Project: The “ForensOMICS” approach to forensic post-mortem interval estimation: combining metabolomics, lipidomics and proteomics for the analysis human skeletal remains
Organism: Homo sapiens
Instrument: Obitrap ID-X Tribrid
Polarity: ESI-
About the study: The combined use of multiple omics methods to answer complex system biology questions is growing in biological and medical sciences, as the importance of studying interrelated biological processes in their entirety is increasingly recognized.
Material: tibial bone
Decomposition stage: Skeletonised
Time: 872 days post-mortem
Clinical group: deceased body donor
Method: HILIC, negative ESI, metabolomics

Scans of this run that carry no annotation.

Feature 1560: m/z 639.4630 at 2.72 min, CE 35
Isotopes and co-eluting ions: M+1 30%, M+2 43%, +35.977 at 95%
m/z:
139.830, 171.102, 187.097, 311.221, 329.249, 463.272, 505.318, 517.517, 595.368, 605.439
INTENSITY:
0.160, 0.292, 0.343, 0.683, 0.299, 1.000, 0.919, 0.166, 0.876, 0.278

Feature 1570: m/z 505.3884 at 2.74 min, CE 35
m/z:
82.951, 116.039, 132.857, 134.175, 316.811, 352.204, 407.812, 416.287, 433.172, 484.795
INTENSITY:
0.793, 0.882, 1.000, 0.814, 0.955, 0.822, 0.931, 0.962, 0.902, 0.898

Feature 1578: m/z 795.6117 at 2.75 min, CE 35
m/z:
216.980, 279.232, 293.210, 302.356, 311.221, 339.116, 419.350, 591.458, 659.448, 729.413
INTENSITY:
0.414, 0.794, 0.494, 0.343, 1.000, 0.369, 0.765, 0.414, 0.988, 0.364

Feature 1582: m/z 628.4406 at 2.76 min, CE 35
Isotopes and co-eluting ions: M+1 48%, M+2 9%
m/z:
171.102, 234.192, 279.232, 280.235, 293.211, 294.214, 311.222, 312.225, 590.483, 592.464
INTENSITY:
0.081, 0.079, 0.363, 0.275, 0.106, 0.086, 0.342, 0.328, 0.083, 1.000

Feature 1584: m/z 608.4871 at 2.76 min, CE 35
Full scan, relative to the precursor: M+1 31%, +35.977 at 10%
m/z:
171.102, 172.105, 185.117, 197.117, 209.117, 210.121, 281.248, 309.206, 327.217, 328.220
INTENSITY:
0.324, 0.089, 0.155, 0.135, 0.664, 0.305, 0.298, 0.094, 1.000, 0.396

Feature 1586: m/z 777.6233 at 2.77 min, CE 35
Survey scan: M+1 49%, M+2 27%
m/z:
211.063, 279.231, 280.234, 311.221, 331.263, 436.328, 591.460, 592.463, 614.589, 717.512
INTENSITY:
0.135, 0.129, 0.096, 0.107, 1.000, 0.057, 0.098, 0.252, 0.053, 0.056

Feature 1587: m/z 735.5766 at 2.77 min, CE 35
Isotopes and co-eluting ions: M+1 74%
m/z:
98.103, 107.914, 210.121, 212.963, 261.179, 281.246, 285.687, 331.262, 602.429, 648.847
INTENSITY:
0.039, 0.035, 0.057, 0.062, 0.066, 0.090, 0.061, 1.000, 0.089, 0.080

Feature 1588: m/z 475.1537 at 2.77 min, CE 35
m/z:
107.080, 137.060, 165.055, 192.197, 209.045, 400.919, 475.155
INTENSITY:
0.118, 0.133, 1.000, 0.123, 0.208, 0.134, 0.831

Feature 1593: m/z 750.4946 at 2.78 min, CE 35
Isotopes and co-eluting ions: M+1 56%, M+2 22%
m/z:
152.885, 171.102, 211.133, 253.216, 254.833, 293.211, 311.221, 329.231, 450.259, 565.445
INTENSITY:
0.044, 0.082, 0.054, 0.595, 0.041, 0.191, 0.908, 0.052, 0.050, 1.000

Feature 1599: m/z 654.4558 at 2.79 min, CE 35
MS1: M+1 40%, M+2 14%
m/z:
143.814, 209.118, 320.003, 372.248, 608.490
INTENSITY:
0.441, 0.755, 0.513, 0.563, 1.000

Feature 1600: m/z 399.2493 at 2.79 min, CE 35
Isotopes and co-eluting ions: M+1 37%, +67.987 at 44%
m/z:
64.035, 80.091, 93.092, 129.019, 142.924, 142.978, 281.895, 331.263, 333.305, 399.250
INTENSITY:
0.076, 0.080, 0.099, 0.101, 0.085, 0.083, 0.094, 1.000, 0.086, 0.366

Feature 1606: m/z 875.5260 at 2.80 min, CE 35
m/z:
137.147, 140.074, 241.012, 508.404, 514.081, 551.386, 615.352, 671.452, 869.879, 875.525
INTENSITY:
0.082, 0.098, 0.120, 0.126, 0.119, 0.115, 0.204, 0.149, 0.140, 1.000
